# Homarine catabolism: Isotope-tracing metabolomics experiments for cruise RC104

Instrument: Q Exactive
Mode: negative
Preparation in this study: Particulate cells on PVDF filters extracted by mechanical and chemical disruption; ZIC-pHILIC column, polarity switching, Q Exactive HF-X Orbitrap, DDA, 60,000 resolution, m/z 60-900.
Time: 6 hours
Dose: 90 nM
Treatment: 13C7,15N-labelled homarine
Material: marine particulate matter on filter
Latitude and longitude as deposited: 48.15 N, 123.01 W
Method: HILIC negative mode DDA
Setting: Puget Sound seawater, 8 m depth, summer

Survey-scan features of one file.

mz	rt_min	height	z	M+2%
270.0654	23.23	2.1e4	-	-
61.0254	23.25	3.2e4	-	-
126.0548	23.25	2.2e4	-	-
102.9874	23.25	2.2e4	-	-
119.0431	23.25	2.1e4	-	-
264.9427	23.25	2.0e4	-	-
255.0996	23.25	1.8e4	-	-
123.7150	23.25	1.6e4	-	-
212.1317	23.27	3.4e4	-	-
288.9578	23.27	1.6e4	-	-
200.9530	23.27	1.2e4	-	-
212.0178	23.29	3.6e4	-	-
157.0108	23.29	2.9e4	-	-
61.0168	23.31	6.9e4	-	-
93.0184	23.31	2.0e4	-	-
199.0729	23.31	1.6e4	-	-
253.9022	23.33	3.0e4	-	-
193.9723	23.33	1.5e4	-	-
183.0667	23.35	3.0e4	-	-
121.0588	23.35	2.0e4	-	-
107.0367	23.37	4.6e4	-	-
232.9237	23.37	2.9e4	-	-
61.0094	23.37	2.4e4	-	-
283.6309	23.37	2.2e4	-	-
125.0456	23.37	1.4e4	-	-
164.9384	23.39	4.3e4	-	-
227.0572	23.39	2.5e4	-	-
225.0887	23.39	2.0e4	-	-
190.0807	23.39	1.9e4	-	-
132.0385	23.39	1.9e4	-	-
248.0785	23.39	1.9e4	-	-
131.9903	23.41	2.1e4	-	-
200.0933	23.43	3.2e4	-	-
134.9599	23.45	3.5e4	-	-
61.0141	23.45	3.1e4	-	-
215.0820	23.45	2.0e4	-	-
314.8809	23.45	1.8e4	-	-
234.0991	23.47	3.5e4	-	-
129.0658	23.47	2.3e4	-	-
178.0248	23.47	2.1e4	-	-
